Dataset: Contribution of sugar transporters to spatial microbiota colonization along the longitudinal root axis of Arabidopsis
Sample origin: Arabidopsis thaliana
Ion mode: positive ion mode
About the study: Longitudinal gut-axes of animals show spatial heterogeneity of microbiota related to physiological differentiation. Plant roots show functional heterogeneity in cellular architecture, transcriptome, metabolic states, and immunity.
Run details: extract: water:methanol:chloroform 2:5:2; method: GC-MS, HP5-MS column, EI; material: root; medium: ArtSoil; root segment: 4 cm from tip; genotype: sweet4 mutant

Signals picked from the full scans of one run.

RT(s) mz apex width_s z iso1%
427 220.1 6.5e5 1 1 19
427 235.1 6.3e5 1 1 19
427 146.1 3.7e5 1 - -
427 160.0 2.2e5 1 1 16
427 86.0 2.1e5 2 1 14
427 100.0 2.1e5 2 1 12
427 72.1 1.9e5 2 - -
427 131.0 1.6e5 2 - -
427 89.0 1.6e5 2 1 10
427 103.0 1.3e5 2 1 14
427 205.1 1.1e5 1 1 20
427 190.1 1.1e5 1 1 19
427 174.0 7.4e4 1 1 22
427 117.0 5.9e4 2 - -
427 132.0 5.5e4 2 - -
427 119.0 5.1e4 1 1 14
427 163.0 4.6e4 1 1 19
427 70.0 4.2e4 2 - -
427 66.0 3.0e4 2 - -
427 115.0 2.7e4 2 - -
427 118.0 2.4e4 2 - -
427 116.0 1.8e4 2 - -
427 61.0 1.7e4 2 1 10
429 355.1 5.4e4 2 1 35
429 267.0 4.5e4 1 1 29
429 155.0 4.8e4 1 1 15
430 142.1 1.7e4 3 - -
432 71.1 1.7e4 1 - -
436 86.1 4.8e4 1 1 9
448 180.1 8.7e4 1 1 15
448 165.0 2.9e4 1 1 18
450 70.1 1.9e4 2 - -
451 281.0 1.3e5 1 1 27
451 86.1 3.0e4 2 1 12
451 369.1 4.5e4 1 - -
451 370.1 1.9e4 1 - -
453 163.0 2.1e4 1 1 17
453 133.0 1.7e4 1 - -
454 241.0 1.4e5 1 1 17
460 73.1 3.1e5 2 1 10
460 89.0 5.6e4 1 1 11
460 132.1 4.1e5 1 1 12
460 102.1 2.5e4 1 - -
461 253.0 1.7e4 1 1 18
461 211.0 4.1e4 1 1 16
464 71.1 5.5e4 1 - -
464 85.1 3.5e4 1 - -
475 73.1 2.1e5 2 1 9
475 184.0 1.2e5 1 1 11
475 134.0 9.6e4 2 1 12
475 110.0 6.8e4 1 1 4
475 228.1 2.4e5 1 1 14
478 281.0 3.3e4 1 1 27
479 144.1 1.8e5 2 1 14
479 218.1 4.0e4 2 1 22
484 169.0 1.7e4 1 1 15
490 281.0 9.1e4 1 1 28
490 369.1 3.0e4 1 1 40
491 146.1 1.8e4 2 - -
491 171.1 1.2e5 2 1 18
491 189.1 1.2e5 2 1 17
491 99.0 2.4e4 2 - -
496 180.1 3.7e4 1 1 15
496 106.1 2.0e4 2 - -
496 117.1 4.7e4 1 1 16
496 116.1 2.2e4 1 - -
497 131.1 5.7e4 2 1 15
499 179.0 6.4e4 2 - -
499 105.0 3.5e4 1 - -
499 135.0 3.4e4 2 1 17
500 110.0 2.8e4 2 1 7
505 175.1 1.5e5 2 1 15
505 190.1 2.9e4 2 1 17
507 201.1 2.6e4 1 1 18
507 117.0 1.9e4 2 - -
510 131.1 2.7e4 2 - -
511 84.1 4.1e4 1 - -
514 100.1 5.2e4 1 1 15
514 86.0 4.4e4 1 1 13
514 174.1 4.7e5 1 1 18
514 73.1 1.3e5 2 1 9
514 133.0 2.0e4 1 - -
517 158.1 8.6e4 1 1 15
518 71.1 1.7e4 3 - -
519 218.1 2.9e4 1 - -
519 299.1 8.4e6 2 - -
519 147.1 5.1e5 2 1 16
519 205.1 1.9e5 2 1 23
519 117.0 8.0e4 2 1 17
519 103.0 6.5e4 2 - -
519 178.0 1.7e4 2 - -
519 300.1 3.5e6 2 - -
519 314.1 2.7e6 2 1 27
519 301.1 2.0e6 2 1 17
519 73.1 1.9e6 2 1 9
519 283.0 8.2e5 2 1 24
519 207.0 6.6e5 2 1 22
519 133.0 5.1e5 2 1 18
519 193.0 4.8e5 2 1 19
519 191.0 3.8e5 2 1 21
519 211.0 3.3e5 2 1 16
519 225.1 3.2e5 2 1 18
519 135.0 1.8e5 2 1 13
519 131.0 1.5e5 2 - -
519 189.0 1.1e5 2 1 23
519 227.0 1.0e5 2 1 14
519 269.0 1.0e5 2 1 22
519 151.0 1.0e5 2 1 12
519 221.1 9.0e4 2 1 24
519 115.0 7.2e4 2 - -
519 119.0 6.9e4 2 - -
519 181.0 6.7e4 2 1 13
519 177.0 5.4e4 2 - -
519 179.0 5.3e4 2 - -
519 165.0 4.6e4 2 1 18
519 121.0 4.5e4 2 1 12
519 253.0 4.4e4 2 1 22
519 267.0 4.1e4 2 1 28
519 255.0 3.5e4 2 1 23
519 105.0 3.3e4 2 - -
519 132.1 3.0e4 2 - -
519 163.0 2.7e4 2 1 19
519 166.9 2.4e4 2 1 14
519 61.0 1.9e4 2 1 8
519 87.0 1.9e4 2 - -
519 197.0 1.8e4 2 1 17
525 181.0 1.9e4 2 1 11
525 155.0 1.6e4 1 1 11
528 183.0 1.6e4 1 - -
530 180.0 1.9e4 1 1 17
532 158.1 6.0e4 1 1 14
534 102.1 2.3e4 2 - -
535 142.1 2.6e4 2 1 18
541 174.1 8.4e4 1 1 18
542 247.1 1.8e4 1 - -
546 341.0 8.3e4 1 1 30
546 429.1 4.0e4 2 1 42
546 325.0 1.7e4 1 1 31
556 227.1 1.7e4 1 1 14
559 184.0 2.4e4 2 1 12
561 241.1 2.0e4 1 1 20
562 245.0 1.8e4 1 1 20
570 215.1 3.4e4 1 1 20
571 131.1 2.4e4 2 - -
571 84.1 2.3e4 1 - -
571 115.1 3.6e5 1 1 9
571 145.1 3.6e5 1 1 10
571 97.1 3.4e5 1 1 9
571 127.1 2.0e5 1 - -
571 129.1 1.4e5 1 - -
571 69.1 1.2e5 2 - -
571 111.1 7.8e4 1 1 12
571 128.1 7.2e4 1 - -
571 109.1 7.1e4 1 - -
571 72.1 5.2e4 1 - -
571 71.1 4.8e4 1 - -
571 83.1 3.4e4 2 - -
571 87.1 3.0e4 1 1 10
571 85.1 2.4e4 1 - -
571 201.2 2.3e4 2 1 16
571 114.1 2.3e4 1 - -
571 96.1 1.7e4 1 - -
573 241.1 1.9e4 2 1 24
576 73.1 1.7e5 2 1 10
576 204.1 4.0e5 1 1 20
576 218.1 2.4e5 1 1 19
576 100.1 4.8e4 1 - -
576 188.1 4.0e4 1 - -
576 278.1 2.7e4 1 1 30
576 306.1 1.9e4 1 1 31
579 156.1 6.8e4 2 1 14
583 141.1 3.7e4 2 1 13
589 117.1 1.8e4 2 - -
590 201.2 2.3e4 2 1 20
594 218.1 1.8e5 1 - -
594 73.1 1.8e5 2 1 10
594 219.1 1.7e5 1 1 26
594 117.1 1.0e5 2 1 12
594 291.2 7.1e4 1 - -
594 101.1 4.4e4 2 - -
594 292.1 4.3e4 1 - -
594 129.0 2.4e4 2 - -
594 100.1 2.3e4 2 - -
594 131.0 1.9e4 2 - -
594 293.1 1.6e4 1 1 29
594 128.1 2.6e4 2 - -
594 71.1 1.6e4 2 - -
599 221.1 5.2e4 2 1 25
599 281.1 1.8e4 2 1 29
602 201.1 2.8e4 2 1 18
613 160.1 4.8e4 1 1 14
613 130.0 2.6e4 2 - -
613 117.0 1.6e4 2 - -
623 218.1 2.6e4 2 1 22
628 243.1 2.8e4 2 1 20
643 71.1 5.2e4 1 - -
643 72.1 4.7e4 1 - -
647 155.1 4.6e4 1 1 14
647 211.0 1.7e4 2 1 17
653 281.0 3.3e4 2 1 29
655 147.1 3.0e5 2 1 16
655 73.1 2.4e5 2 1 9
655 233.1 9.9e4 2 1 21
655 245.1 5.1e4 2 1 22
655 189.1 4.3e4 2 - -
655 190.1 3.4e4 2 - -
655 133.0 3.2e4 2 - -
655 191.1 2.7e4 2 1 23
655 175.0 2.4e4 2 1 21
655 335.1 2.2e4 2 1 26
655 101.0 1.9e4 2 1 15
656 307.1 1.7e4 2 - -
662 117.1 3.6e4 2 1 16
662 116.0 2.4e4 2 - -
662 100.1 1.9e4 2 - -
662 243.1 2.5e4 1 1 20
662 115.1 2.3e4 2 - -
666 83.1 8.8e4 2 1 8
667 159.1 1.4e5 2 1 16
667 73.1 1.1e5 2 1 11
667 97.1 7.6e4 2 1 8
667 155.1 7.6e4 2 1 13
667 75.0 6.3e4 2 - -
667 216.1 5.0e4 2 1 25
667 143.1 4.4e4 2 1 16
667 245.2 4.3e4 2 1 22
667 215.1 4.1e4 2 - -
667 69.0 4.0e4 2 - -
667 117.0 3.3e4 2 1 12
667 139.1 2.8e4 2 1 13
667 125.1 2.0e4 2 - -
667 231.1 2.0e4 2 1 18
667 213.1 1.9e4 2 - -
667 111.1 1.9e4 2 1 13
674 176.1 3.2e4 2 1 14
674 217.1 2.3e4 2 - -
675 232.1 6.0e5 2 1 21
675 100.0 9.4e4 2 1 12
675 202.1 4.8e4 2 1 20
675 188.1 4.8e4 2 1 23
675 216.1 1.7e4 2 - -
675 73.1 3.1e5 3 1 11
675 218.1 1.1e5 2 1 21
675 117.0 2.7e4 2 1 15
675 133.0 2.2e4 3 - -
675 306.1 1.9e4 2 1 29
676 156.1 7.5e5 2 1 14
676 258.1 8.4e4 2 1 20
676 230.1 6.3e4 2 1 21
677 84.0 3.1e4 2 - -
680 174.1 3.3e5 2 1 19
680 304.2 9.8e4 2 1 30
680 86.0 2.5e4 2 - -
680 246.1 1.6e4 2 1 29
683 97.1 4.3e4 2 1 10
683 245.1 1.7e4 2 1 20
683 173.1 5.4e4 2 1 18
683 155.1 4.1e4 2 - -
683 117.0 2.8e4 2 - -
683 229.2 1.9e4 2 1 23
683 159.0 1.8e4 2 1 18
683 83.1 1.7e4 2 - -
683 157.0 1.7e4 2 1 18
684 314.1 3.2e4 2 1 31
688 263.2 5.3e4 2 1 22
691 239.0 2.0e4 1 1 23
696 220.1 2.0e4 2 - -
696 218.1 1.7e4 2 - -
697 221.1 2.8e4 2 1 24
707 383.2 2.6e4 2 1 27
707 363.1 2.1e4 2 1 25
708 133.1 2.0e4 2 - -
708 148.1 2.3e5 2 - -
708 174.1 9.3e4 2 1 14
715 159.1 2.5e4 2 1 14
716 117.1 2.5e4 2 - -
716 306.1 2.4e4 2 1 33
716 205.1 2.3e4 2 1 23
722 156.1 2.8e4 2 - -
722 342.2 4.3e4 2 1 35
722 239.0 3.3e4 1 1 22
730 129.1 2.0e4 2 - -
731 246.1 3.0e5 2 1 23
731 73.1 1.2e5 2 1 11
731 128.1 6.1e4 2 - -
731 156.1 4.9e4 2 1 19
731 230.1 3.1e4 2 1 25
731 348.2 2.2e4 2 1 28
731 84.0 1.9e4 2 - -
731 218.1 1.7e4 2 - -
731 217.1 1.9e4 2 - -
736 218.1 2.2e4 2 1 20
737 96.1 4.7e4 2 - -
737 61.0 3.2e4 2 - -
737 138.1 1.8e4 2 1 14
737 110.1 1.8e4 2 1 11
737 185.1 1.7e4 2 1 17
740 188.1 2.3e4 1 1 21
750 355.1 2.3e4 2 1 37
760 73.1 1.8e5 2 - -
760 116.1 1.2e5 2 - -
760 231.1 1.2e5 2 1 23
760 132.1 6.7e4 2 - -
760 188.1 5.8e4 2 1 23
760 141.1 5.7e4 2 1 18
760 131.0 3.4e4 2 - -
760 218.1 2.7e4 2 1 26
760 74.1 2.4e4 2 - -
760 100.0 2.2e4 2 - -
760 202.1 2.0e4 2 - -
760 258.1 1.9e4 2 1 27
760 117.0 3.4e4 2 - -
760 133.0 2.0e4 2 - -
760 159.1 1.8e4 2 1 20
769 103.1 2.9e4 2 - -
769 217.1 2.6e4 2 1 22
769 307.2 1.8e4 2 1 29
771 173.1 5.1e4 2 1 15
771 156.1 3.6e4 2 - -
772 155.1 2.8e4 2 - -
774 268.1 3.2e4 2 1 23
774 199.1 4.9e4 2 1 16
775 277.2 2.6e4 2 1 22
778 97.1 2.0e4 2 1 15
778 84.1 2.4e4 2 - -
778 160.1 2.1e4 2 - -
778 156.1 1.7e4 2 1 20
781 100.1 3.2e4 2 - -
782 204.1 5.7e4 1 1 21
782 217.1 5.7e4 1 1 21
795 73.1 2.6e5 2 1 10
795 227.1 1.2e5 2 1 25
795 203.1 9.3e4 2 - -
795 156.1 5.5e4 2 - -
795 317.2 4.7e4 2 1 33
795 133.0 2.7e4 2 - -
795 216.1 2.2e4 1 - -
795 126.0 2.0e4 2 - -
795 157.0 1.7e4 2 - -
795 217.1 2.0e5 2 - -
795 205.1 1.1e5 2 1 22
795 319.2 9.8e4 2 1 29
795 103.0 7.9e4 2 1 11
795 204.1 5.9e4 2 - -
795 129.0 5.9e4 2 - -
795 128.0 5.9e4 2 - -
795 218.1 5.8e4 2 - -
795 307.2 5.8e4 2 1 27
795 189.1 4.2e4 2 - -
795 117.0 3.7e4 2 - -
795 219.1 2.3e4 2 1 19
795 127.0 2.2e4 196 - -
795 130.0 2.1e4 3 - -
795 191.1 2.1e4 2 1 20
795 277.1 1.7e4 2 - -
795 243.1 1.6e4 2 - -
796 155.1 8.1e4 2 - -
796 171.0 2.8e4 2 - -
796 101.0 2.3e4 2 - -
796 186.1 7.3e4 2 1 15
796 146.1 2.4e4 2 - -
805 117.1 2.3e4 2 - -
810 171.1 2.0e4 2 1 22
810 243.1 2.1e4 2 - -
811 333.1 3.2e4 2 1 37
811 292.1 2.9e4 2 - -
811 103.0 2.8e4 3 1 11
811 217.1 5.5e4 2 - -
811 205.1 4.9e4 2 1 21
812 299.1 6.1e4 2 1 25
812 357.1 6.0e4 1 1 28
812 315.1 1.7e4 1 1 32
813 156.1 8.6e5 2 1 15
813 73.1 4.1e5 2 1 12
813 155.1 3.5e5 2 - -
813 245.1 2.6e5 2 1 22
813 203.1 1.0e5 2 - -
813 131.0 7.0e4 2 - -
813 347.2 6.9e4 2 1 31
813 128.1 6.6e4 2 - -
813 229.1 4.5e4 2 - -
813 145.1 4.3e4 2 - -
813 149.0 3.9e4 5 1 12
813 133.0 3.5e4 3 - -
813 126.1 3.4e4 2 - -
813 227.1 3.3e4 2 - -
813 114.1 3.3e4 2 - -
813 100.0 3.2e4 2 - -
813 204.1 3.1e4 2 - -
813 139.1 2.9e4 2 - -
813 230.1 2.5e4 2 - -
813 130.0 2.5e4 3 - -
813 116.1 2.4e4 2 - -
813 301.1 2.4e4 2 - -
813 142.0 2.3e4 2 - -
813 115.0 2.2e4 2 - -
813 132.0 2.1e4 2 - -
813 188.1 1.8e4 2 - -
813 72.1 1.7e4 3 - -
814 129.1 2.5e4 5 - -
